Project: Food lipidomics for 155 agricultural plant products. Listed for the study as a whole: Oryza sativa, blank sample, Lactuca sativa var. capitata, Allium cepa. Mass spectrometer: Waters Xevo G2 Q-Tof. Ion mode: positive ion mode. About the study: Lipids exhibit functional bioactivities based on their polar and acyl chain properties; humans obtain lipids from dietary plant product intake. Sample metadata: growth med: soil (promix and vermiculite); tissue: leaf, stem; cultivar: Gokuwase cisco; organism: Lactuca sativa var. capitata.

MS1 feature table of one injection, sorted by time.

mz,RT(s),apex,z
144.9801,4,8.6e2,-
169.1196,4,2.9e2,-
146.9835,6,4.0e2,-
182.9865,6,5.4e2,-
197.0003,7,7.2e2,-
149.9345,7,4.7e2,-
190.9579,7,7.5e2,-
137.0947,8,3.2e2,-
155.9717,8,3.5e2,-
147.9310,8,9.3e2,-
149.9313,8,1.0e3,-
197.0049,9,6.8e2,-
171.1436,10,3.1e2,-
188.9577,11,8.2e2,-
197.0011,12,8.4e2,-
144.9788,12,7.4e2,-
170.1276,13,5.6e2,-
155.9733,13,3.5e2,-
147.9316,14,8.0e2,-
149.9314,14,7.2e2,-
411.1072,14,1.2e3,-
170.0638,14,3.2e2,-
444.1982,15,3.9e2,-
163.0610,15,3.7e2,-
500.1605,15,3.7e2,-
241.2072,15,3.5e2,-
204.0510,15,2.9e2,-
335.1084,15,1.3e3,-
427.1625,15,7.1e2,-
277.0632,15,3.1e2,-
198.0980,15,6.0e2,-
245.1141,15,3.3e2,-
165.0491,15,2.8e2,-
170.1268,15,8.3e2,-
565.1743,15,5.9e2,-
176.0085,15,5.6e2,-
449.0971,15,5.6e2,-
118.0851,15,5.0e2,-
461.1237,15,4.3e2,-
487.1067,15,3.9e2,-
104.1065,16,7.8e2,-
425.1596,16,1.6e3,1
184.0812,16,1.0e3,-
307.0757,16,5.9e2,-
220.0286,16,3.4e2,-
241.0781,16,3.1e2,-
203.1148,16,1.2e3,-
127.0391,16,1.2e3,-
235.1558,16,8.5e2,-
217.0744,16,7.4e2,-
411.1512,16,7.4e2,-
184.0840,16,7.3e2,-
238.0882,16,4.6e2,-
122.9231,16,3.8e2,-
185.0811,16,3.3e2,-
357.1357,16,3.2e2,-
283.0993,16,3.1e2,-
521.0893,16,3.1e2,-
163.0590,16,8.7e2,-
170.0673,16,7.3e2,-
444.2108,16,4.9e2,-
151.0950,16,3.8e2,-
130.0497,16,3.1e2,-
145.0501,17,1.2e3,-
735.2593,17,5.7e2,-
431.1410,17,5.3e2,-
203.1096,17,4.4e2,-
412.1113,17,4.3e2,-
130.1583,17,1.5e3,1
166.0848,17,6.0e2,-
223.1176,17,5.0e2,-
155.1550,17,5.0e2,-
293.0478,17,5.0e2,-
331.0873,17,4.3e2,-
414.1255,17,4.2e2,-
190.0997,17,3.8e2,-
135.1024,17,3.4e2,-
138.0558,17,7.9e2,-
238.0940,17,7.7e2,-
327.2002,17,3.6e2,-
172.1344,17,3.4e2,-
189.1243,17,2.9e2,-
182.1875,18,4.5e2,-
189.0969,18,3.8e2,-
305.1088,18,3.7e2,-
393.1943,18,3.1e2,-
245.1186,18,2.9e2,-
259.0967,18,1.0e3,-
213.1100,18,6.4e2,-
235.0780,18,5.5e2,-
328.2088,18,4.4e2,-
150.0565,18,3.2e2,-
251.1238,18,2.9e2,-
411.1040,18,1.5e3,-
200.0705,18,1.1e3,-
217.0685,18,6.8e2,-
165.1006,18,5.8e2,-
243.0485,18,5.0e2,-
193.0855,18,4.3e2,-
417.1334,18,4.2e2,-
289.0329,18,3.8e2,-
337.1101,18,3.2e2,-
319.1172,18,1.0e3,-
291.0874,18,8.5e2,-
487.1032,18,7.0e2,-
179.1382,18,5.9e2,-
217.1107,18,4.2e2,-
117.0900,18,3.2e2,-
345.1381,18,3.0e2,-
426.1547,18,2.9e2,-
305.0661,19,1.1e3,-
170.0787,19,5.0e2,-
193.1441,19,4.3e2,-
417.1393,19,2.9e2,-
327.2060,19,6.9e2,-
211.1333,19,4.7e2,-
169.0873,19,3.5e2,-
399.1935,19,1.4e3,-
191.1413,19,9.1e2,-
623.1336,19,7.1e2,-
188.9580,19,5.8e2,-
263.1369,19,5.3e2,-
415.1250,19,4.6e2,-
277.0764,19,4.0e2,-
183.1010,19,3.9e2,-
289.0897,19,3.6e2,-
410.1609,19,3.5e2,-
151.1136,19,3.0e2,-
155.9718,19,2.9e2,-
623.1456,19,9.1e2,-
238.0899,19,7.5e2,-
155.9753,19,5.6e2,-
259.1026,19,5.6e2,-
605.1644,19,5.4e2,-
149.9351,19,5.2e2,-
170.0648,19,4.0e2,-
331.1544,19,3.5e2,-
199.1009,19,3.2e2,-
395.1332,19,3.1e2,-
347.1409,19,2.9e2,-
601.2114,20,1.3e3,-
755.1746,20,1.1e3,1
207.1382,20,7.4e2,-
182.9870,20,5.8e2,-
167.1065,20,5.5e2,-
268.1039,20,4.7e2,-
182.1912,20,4.4e2,-
225.1117,20,3.4e2,-
261.1114,20,1.1e3,-
197.1547,20,9.2e2,-
209.1542,20,6.7e2,-
221.1558,20,5.7e2,-
413.1556,20,3.4e2,-
223.1369,20,3.2e2,-
298.1007,20,5.9e2,-
227.1282,20,4.8e2,-
417.1725,20,4.8e2,-
163.1356,20,4.4e2,-
233.1561,20,4.1e2,-
307.1903,20,2.8e2,-
263.1221,20,6.9e2,-
155.1059,20,6.8e2,-
265.1380,20,4.3e2,-
183.0968,20,4.0e2,-
180.0855,20,4.0e2,-
279.1611,20,3.1e2,-
181.1218,21,6.3e2,-
172.1326,21,3.6e2,-
243.1539,21,3.1e2,-
648.3659,21,2.9e2,-
149.9309,21,7.1e2,-
259.0913,21,6.4e2,-
241.0855,21,4.8e2,-
239.1634,21,3.9e2,-
188.9504,21,3.2e2,-
263.1604,21,3.0e2,-
227.1605,21,1.0e3,-
215.1638,21,6.3e2,-
226.1542,21,6.0e2,-
207.1596,21,4.0e2,-
130.0484,21,3.8e2,-
213.1529,21,3.0e2,-
734.2504,21,8.5e2,-
171.1453,21,7.7e2,-
328.2116,21,4.2e2,-
271.1918,21,4.2e2,-
180.1038,21,3.3e2,-
281.1706,21,2.9e2,-
179.1084,22,5.5e2,-
208.1317,22,8.2e2,-
163.1319,22,6.3e2,-
190.9576,22,5.2e2,-
249.1471,22,5.1e2,-
276.1937,22,2.9e2,-
226.1794,22,9.2e2,1
221.1494,22,4.6e2,-
163.1120,22,4.5e2,-
265.1832,22,3.5e2,-
198.1146,23,3.1e2,-
257.1284,23,4.5e2,-
